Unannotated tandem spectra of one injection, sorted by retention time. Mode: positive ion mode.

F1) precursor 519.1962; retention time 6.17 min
Weak: 372.178,289.092,271.081
Medium: 371.175
Very strong: 519.196

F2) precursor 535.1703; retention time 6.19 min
Medium: 533.178,355.173,347.139,346.086,277.127
Very strong: 535.168

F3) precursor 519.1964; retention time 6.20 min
Weak: 373.180,372.178,353.162,289.091,271.080
Medium: 371.175
Very strong: 519.196

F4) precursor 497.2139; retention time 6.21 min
Weak: 167.010,121.002,84.056
Medium: 150.002,101.065
Strong: 83.052
Very strong: 148.999

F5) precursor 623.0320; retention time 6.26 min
Weak: 478.986,373.957,353.948,289.931,269.924
Medium: 541.009,475.989,457.982,455.983,415.966,413.971,393.964,351.950,331.944
Strong: 558.015,477.985
Very strong: 623.033,540.005

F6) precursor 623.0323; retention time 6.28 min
Weak: 478.987,395.961,373.957,291.927,290.917
Medium: 541.005,475.992,457.980,455.983,415.968,413.971,393.963,351.950,331.946,289.931
Strong: 558.016,477.985
Very strong: 623.032,540.003

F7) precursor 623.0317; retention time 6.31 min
Weak: 559.020,289.932,269.922
Medium: 541.005,475.989,457.980,455.983,415.968,413.970,393.964,351.953,331.944
Strong: 558.015,477.986
Very strong: 623.032,540.004

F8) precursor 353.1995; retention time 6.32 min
Weak: 249.895,249.087,174.918,170.087,163.090,133.038,109.044
Medium: 351.169,321.171,204.912,145.078
Very strong: 353.200

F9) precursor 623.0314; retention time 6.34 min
Weak: 395.958,373.957,353.947,329.950,290.914
Medium: 558.015,541.007,475.989,457.977,455.984,415.966,413.970,393.963,351.951,331.943,289.930
Strong: 477.986
Very strong: 623.032,540.004

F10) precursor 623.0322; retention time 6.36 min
Weak: 478.986,457.978,353.947,291.927,289.930
Medium: 541.008,475.992,455.983,415.967,413.970,393.964,351.952,331.944
Strong: 558.015,477.986
Very strong: 623.032,540.004

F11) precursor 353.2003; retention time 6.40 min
Weak: 216.941,208.944
Medium: 322.170,321.170,251.052,222.930,212.962,177.067,119.054,107.057
Very strong: 353.200

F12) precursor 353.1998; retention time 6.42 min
Weak: 247.917,230.122,224.921,223.071,216.977,208.946,192.891,131.059,109.032,90.942
Medium: 321.174
Very strong: 353.200

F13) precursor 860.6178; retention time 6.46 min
Weak: 700.980,484.371
Medium: 842.595,562.312,544.317,483.361,309.171,263.099,239.080,235.074,226.939,184.051,140.043,123.014,105.080
Very strong: 860.618,482.355,104.076

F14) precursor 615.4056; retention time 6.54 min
Medium: 298.180,297.174,269.176,251.168,241.108,239.126,213.147,211.129,209.113,195.095,191.087,187.094,175.054,171.095,164.057,161.078,136.094,133.077,131.058,93.036
Strong: 177.070
Very strong: 163.053

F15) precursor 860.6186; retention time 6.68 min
Weak: 606.718,484.380,401.212,371.211,267.076,175.054,169.171,168.059,166.038
Medium: 843.606,842.602,544.312,483.364,464.340,184.053
Strong: 104.076
Very strong: 860.618,482.355

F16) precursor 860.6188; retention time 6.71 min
Weak: 545.313,455.340,447.272
Medium: 842.613,544.317,484.369,483.360,464.352,184.052
Strong: 482.357,104.076
Very strong: 860.621

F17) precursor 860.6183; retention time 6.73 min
Weak: 484.363,317.201,239.108,90.946
Medium: 843.626,842.600,544.307,483.362,464.336,339.181,226.927,158.945,105.081
Strong: 482.355,184.053
Very strong: 860.617,104.076

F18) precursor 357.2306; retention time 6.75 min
Weak: 321.145,271.995,224.920,220.914,178.869,137.071,131.058,90.945
Medium: 355.272,355.217
Very strong: 357.231

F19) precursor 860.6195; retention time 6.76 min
Weak: 843.625,519.260,484.365,430.905,405.284,389.188,361.157,357.197,341.197,105.081
Medium: 842.609,544.310,483.363
Strong: 482.358,184.053,104.076
Very strong: 860.618

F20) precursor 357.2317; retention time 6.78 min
Weak: 157.078,137.070
Medium: 355.274,355.176
Strong: 355.214
Very strong: 357.231

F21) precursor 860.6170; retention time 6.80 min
Weak: 731.038,465.342,426.954,375.168,373.192,340.185,304.895,226.934,177.105,161.000
Medium: 844.610,843.616,842.610,544.319,483.357,464.343,279.154,105.080
Strong: 482.360,184.052,104.077
Very strong: 860.619

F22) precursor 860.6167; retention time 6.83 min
Weak: 843.600,842.608,573.951,545.318,541.149,532.800,467.219,464.348,455.187,415.322,405.266,346.882,329.682,226.934
Medium: 562.317,544.312,483.359,124.970
Strong: 184.052
Very strong: 860.619,482.356,104.076

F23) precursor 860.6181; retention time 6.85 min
Weak: 562.326,545.326,483.289,465.353,464.341,379.263,339.181,158.939,105.079
Medium: 842.615,544.315,483.362,184.053
Strong: 104.077
Very strong: 860.619,482.356

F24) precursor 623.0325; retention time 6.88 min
Weak: 457.980,353.948
Medium: 541.009,475.990,455.982,415.966,413.970,393.965,351.952,331.945,289.931
Strong: 558.016,477.986
Very strong: 623.032,540.004

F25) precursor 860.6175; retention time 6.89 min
Weak: 562.323,484.365,456.862,447.276,423.206,357.189,355.179,158.940,124.973,86.064
Medium: 843.616,842.608,545.320,544.315,483.359,464.347,120.960
Strong: 482.360,184.052,104.076
Very strong: 860.620

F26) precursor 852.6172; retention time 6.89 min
Weak: 668.558,644.004,512.343,226.943,200.930,197.210,189.148,169.169,155.156,127.122
Medium: 669.599,425.294,184.056,85.067
Strong: 668.607
Very strong: 667.604

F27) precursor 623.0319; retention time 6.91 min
Weak: 478.986,353.947,329.948,311.937,291.925,289.930,269.923
Medium: 541.007,475.988,457.980,455.983,415.966,413.971,393.964,351.950,331.945
Strong: 558.015,477.986
Very strong: 623.032,540.004

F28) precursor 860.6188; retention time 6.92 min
Weak: 858.596,682.857,644.995,465.351,140.044
Medium: 843.613,842.609,544.315,483.362,464.345,184.053,166.040
Strong: 482.356,104.077
Very strong: 860.618

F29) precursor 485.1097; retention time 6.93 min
Weak: 406.000,251.094,95.016
Very strong: 485.108

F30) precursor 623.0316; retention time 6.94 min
Weak: 559.018,395.959,353.947,291.928,290.916,289.931,287.934,269.922,125.963
Medium: 541.006,475.990,457.977,455.983,415.966,413.971,393.964,351.950,331.945
Strong: 558.014,477.984
Very strong: 623.032,540.005

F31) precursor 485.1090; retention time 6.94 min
Weak: 349.120,279.054,194.910
Very strong: 485.110

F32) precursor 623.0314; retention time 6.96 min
Weak: 559.018,373.957,353.945,333.941
Medium: 541.006,475.991,457.978,455.984,415.966,413.970,393.964,351.952,331.944,289.930
Strong: 558.014,477.986
Very strong: 623.032,540.003

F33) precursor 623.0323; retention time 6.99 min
Weak: 559.018,478.987,457.980,353.947,290.916
Medium: 541.008,475.992,455.982,415.966,413.973,393.965,351.950,331.942,289.931
Strong: 558.015,477.985
Very strong: 623.032,540.005

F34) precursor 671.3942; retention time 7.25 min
Medium: 371.180,358.189,357.194,356.184,355.213,354.173,353.203,353.165,341.205,340.188,338.173,325.127,311.148,271.114,262.908,202.038,188.023,187.050
Strong: 669.374,355.182,339.182
Very strong: 671.393

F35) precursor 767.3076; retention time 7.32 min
Weak: 736.279,620.280,601.288,437.187,433.694,431.861,418.807,404.895,354.173,313.137,242.918,235.112,226.935,221.030
Medium: 619.290
Very strong: 767.306

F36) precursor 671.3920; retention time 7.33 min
Weak: 325.172,281.144,271.116
Medium: 669.379,371.178,357.197,356.205,355.215,355.181,354.208,354.173,353.161,341.201,340.188,339.186,338.181,337.163,324.187,257.138,243.122
Strong: 671.391
Very strong: 323.189

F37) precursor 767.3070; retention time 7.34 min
Weak: 621.294,620.295,371.178
Medium: 619.288
Very strong: 767.307

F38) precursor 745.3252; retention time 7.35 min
Weak: 497.217,349.191,232.087,184.053
Medium: 331.179,249.099,231.084,167.011,150.003,101.065,83.052
Very strong: 148.999

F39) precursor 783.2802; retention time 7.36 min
Weak: 767.312,724.525,723.539,684.473,447.282,331.183,240.935,234.910,216.904,140.043
Very strong: 783.280

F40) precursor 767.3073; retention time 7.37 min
Weak: 621.293,620.292,519.195,389.187,372.179,371.174
Medium: 619.288
Very strong: 767.307

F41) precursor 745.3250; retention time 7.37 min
Weak: 609.009,497.220,438.201,427.230,331.183,283.130,250.097,200.931,150.005,119.078
Medium: 249.096,231.086,184.051,167.010,101.064
Strong: 83.051
Very strong: 148.999

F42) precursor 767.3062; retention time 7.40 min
Weak: 765.423,722.695,621.292,620.291,619.367,585.012,438.191,437.195,371.177,349.185,321.118,184.052,140.045
Medium: 619.288
Very strong: 767.307

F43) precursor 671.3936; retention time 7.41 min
Medium: 669.376,371.175,357.194,356.179,355.215,355.178,354.170,353.205,353.165,341.196,341.166,340.194,339.145,338.177,327.143,324.190,262.908,243.115,123.051
Strong: 339.182,323.188
Very strong: 671.390

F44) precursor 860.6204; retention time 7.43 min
Weak: 843.631,630.888,562.323,545.317,399.240,383.213,325.202,265.087,226.933,158.941,97.035
Medium: 842.603,553.253,544.316,483.361,464.349,447.283,105.080
Strong: 482.356,184.053,104.076
Very strong: 860.618

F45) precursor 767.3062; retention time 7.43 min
Weak: 620.283,619.287,453.163,434.868,389.189,369.200,349.198,181.066
Medium: 437.188,184.055
Very strong: 767.310

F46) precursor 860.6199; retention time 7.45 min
Weak: 843.609,760.964,644.007,554.260,553.253,545.339,405.274,325.200,315.179,209.060,105.079,86.061
Medium: 842.609,544.306,484.374,483.362,464.350,226.934
Strong: 184.052,104.076
Very strong: 860.619,482.355

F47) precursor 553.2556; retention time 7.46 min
Weak: 503.340,419.170,268.866,235.076,200.934,179.053,163.092
Medium: 551.627,550.626
Very strong: 553.256

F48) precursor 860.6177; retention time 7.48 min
Weak: 858.608,587.552,562.750,554.262,484.366,465.359,447.280,365.188,185.061,154.991,107.055,105.081,85.068
Medium: 843.621,842.612,544.322,483.360,464.346,184.053
Strong: 482.358,104.076
Very strong: 860.617

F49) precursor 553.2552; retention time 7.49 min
Weak: 419.186,358.227,317.201,267.111,164.899,132.938,123.054
Medium: 551.634,550.625,455.226
Very strong: 553.256

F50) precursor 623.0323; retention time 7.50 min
Weak: 395.958,373.958,353.948,291.927,289.932,269.924
Medium: 541.007,475.990,457.980,455.982,415.970,413.969,393.963,351.951,331.944
Strong: 558.015,477.985
Very strong: 623.031,540.004

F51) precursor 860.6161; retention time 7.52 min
Weak: 843.608,588.545,587.540,562.334,545.314,544.326,530.781,464.346,447.282,423.288,239.075,226.935,216.900,200.935,185.055,124.973
Medium: 842.605,483.361,184.053
Strong: 104.076
Very strong: 860.617,482.356

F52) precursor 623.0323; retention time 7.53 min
Weak: 333.938,329.948,291.927,269.925
Medium: 541.006,475.992,457.980,455.982,415.968,413.971,393.964,351.950,331.944,289.932
Strong: 558.015,477.986
Very strong: 623.032,540.004

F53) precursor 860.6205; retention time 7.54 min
Weak: 844.610,644.017,587.547,562.331,546.796,325.203,225.246,222.083,98.952,86.063
Medium: 843.615,842.606,545.315,544.316,483.361,464.352,447.278,405.271,184.052
Strong: 104.076
Very strong: 860.622,482.357

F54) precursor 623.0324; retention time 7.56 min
Weak: 457.978,373.957,351.951,333.942,329.948,291.927,290.915,289.930
Medium: 541.008,475.990,455.983,415.966,413.972,393.964,331.943
Strong: 558.016,477.987
Very strong: 623.032,540.004

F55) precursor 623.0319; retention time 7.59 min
Weak: 457.980,373.956,353.948,290.915,289.931
Medium: 541.007,475.990,455.981,415.968,413.971,393.964,351.950,331.945
Strong: 558.014,477.985
Very strong: 623.031,540.003

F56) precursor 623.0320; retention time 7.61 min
Weak: 478.982,457.980,373.956
Medium: 541.007,475.991,455.981,415.969,413.970,393.964,351.951,331.944,289.931
Strong: 558.015,477.987
Very strong: 623.032,540.004

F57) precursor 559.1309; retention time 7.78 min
Weak: 557.419,357.158,231.042,207.077
Very strong: 559.129

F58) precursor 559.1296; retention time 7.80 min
Weak: 339.179
Very strong: 559.130

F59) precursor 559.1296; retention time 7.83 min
Weak: 499.174,377.167,226.934,200.936,194.910,181.062
Very strong: 559.131

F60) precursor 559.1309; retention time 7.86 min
Weak: 557.421,417.287,397.211,235.107,229.137,184.864
Medium: 216.902
Very strong: 559.129

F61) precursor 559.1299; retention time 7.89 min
Weak: 557.427,289.117,206.875,197.062,137.032
Medium: 80.915
Very strong: 559.128

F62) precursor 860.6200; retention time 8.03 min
Weak: 587.550,562.323,503.244,465.353,447.281,405.271,339.134,145.076,105.076,86.064
Medium: 843.616,842.619,588.566,545.319,544.312,484.363,483.355,464.348
Strong: 184.052,104.076
Very strong: 860.618,482.356

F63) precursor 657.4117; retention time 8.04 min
Medium: 654.388,356.181,355.214,355.175,341.196,340.182,337.167,328.190,311.177,298.134,281.118,244.132,242.851,239.071,184.864,107.054
Strong: 657.412,655.396,357.196,310.180
Very strong: 339.182

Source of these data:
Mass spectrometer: maXis
Preparation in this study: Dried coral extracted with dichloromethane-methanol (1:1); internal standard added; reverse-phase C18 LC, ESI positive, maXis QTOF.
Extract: dichloromethane-methanol (1:1)
Method: C18 reverse phase, ESI positive, maXis
Run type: standard
Data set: Sarcophyton coral samples from Palau
Keywords: coral
